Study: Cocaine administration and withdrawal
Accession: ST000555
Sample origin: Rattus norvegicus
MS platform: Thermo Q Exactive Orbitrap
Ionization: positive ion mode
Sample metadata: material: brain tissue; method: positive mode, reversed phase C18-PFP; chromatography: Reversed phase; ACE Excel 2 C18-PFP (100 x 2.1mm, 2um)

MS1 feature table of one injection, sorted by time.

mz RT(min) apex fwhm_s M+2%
468.3 5.51 2.7e4 6 -
673.5 5.51 2.7e4 6 -
279.2 5.51 2.5e4 4 -
200.9 5.52 8.4e4 5 -
661.4 5.52 5.2e4 4 -
203.1 5.52 4.2e4 5 -
429.4 5.52 3.8e4 4 -
443.5 5.52 3.6e4 6 -
192.3 5.52 3.5e4 3 -
341.3 5.52 3.3e4 7 -
311.3 5.52 3.1e4 5 -
350.2 5.52 3.0e4 3 -
314.2 5.52 2.9e4 3 -
473.5 5.52 2.9e4 4 -
381.4 5.52 2.8e4 5 -
660.7 5.52 2.8e4 4 -
274.4 5.52 2.7e4 5 -
482.4 5.52 2.7e4 4 -
652.4 5.52 2.7e4 6 -
328.2 5.52 2.6e4 10 -
306.2 5.52 2.6e4 6 -
362.2 5.52 2.6e4 5 -
85.2 5.52 2.5e4 6 -
295.3 5.52 2.5e4 3 -
686.4 5.52 2.4e4 6 -
722.2 5.52 2.4e4 3 -
582.4 5.52 2.3e4 4 -
864.7 5.52 2.3e4 14 -
457.5 5.53 2.5e4 6 -
535.5 5.53 2.5e4 3 -
682.2 5.53 2.3e4 3 -
438.3 5.53 2.3e4 13 -
628.3 5.53 2.2e4 3 -
642.3 5.54 1.1e5 3 24
351.4 5.54 8.4e4 2 -
680.2 5.54 6.8e4 6 -
256.9 5.54 5.6e4 7 -
345.4 5.54 4.9e4 3 -
425.4 5.54 4.6e4 4 -
333.1 5.54 4.4e4 3 -
481.1 5.54 3.4e4 2 -
604.4 5.54 3.2e4 4 -
95.4 5.54 2.9e4 3 -
452.3 5.54 2.8e4 4 -
512.5 5.54 2.8e4 7 -
487.4 5.54 2.6e4 8 -
479.0 5.54 2.6e4 3 -
921.4 5.54 2.6e4 5 -
179.5 5.54 2.4e4 4 -
363.3 5.54 2.3e4 3 -
445.5 5.54 2.3e4 9 -
349.2 5.54 2.3e4 4 -
334.3 5.54 2.3e4 4 -
267.2 5.54 2.2e4 8 -
496.5 5.54 7.8e4 2 -
420.2 5.54 5.7e4 3 -
663.4 5.54 5.5e4 4 -
191.2 5.54 5.0e4 4 -
103.3 5.54 4.7e4 10 -
160.4 5.54 3.7e4 4 -
329.3 5.54 3.2e4 4 -
537.3 5.54 2.7e4 14 -
424.3 5.54 2.5e4 4 -
413.4 5.54 2.5e4 5 -
511.3 5.54 2.4e4 3 -
825.7 5.54 2.4e4 4 -
518.1 5.54 2.3e4 6 -
570.0 5.54 2.3e4 3 -
624.3 5.54 2.2e4 3 -
467.3 5.54 2.1e4 11 -
332.1 5.55 1.0e5 3 -
186.2 5.55 1.0e5 5 -
331.3 5.55 5.3e4 4 -
292.2 5.55 4.5e4 2 -
341.5 5.55 4.1e4 3 -
196.0 5.55 3.8e4 5 -
380.3 5.55 3.8e4 4 -
385.3 5.55 3.8e4 4 -
297.3 5.55 3.7e4 5 -
336.3 5.55 3.3e4 7 -
848.4 5.55 3.2e4 4 -
430.4 5.55 2.3e4 6 -
745.5 5.55 2.3e4 5 -
338.3 5.55 2.1e4 4 -
379.3 5.56 7.6e4 2 -
315.0 5.56 6.9e4 3 -
330.1 5.56 6.5e4 5 -
681.2 5.56 3.3e4 6 -
447.5 5.56 2.4e4 12 -
754.2 5.56 2.2e4 3 -
539.3 5.56 2.6e4 14 -
582.2 5.56 2.4e4 4 -
639.4 5.57 3.9e4 10 -
603.7 5.57 3.4e4 3 -
678.2 5.57 3.3e4 5 -
544.3 5.57 3.2e4 5 -
269.0 5.57 3.1e4 18 -
622.5 5.57 2.4e4 4 -
547.5 5.57 2.3e4 2 -
508.4 5.57 2.2e4 3 -
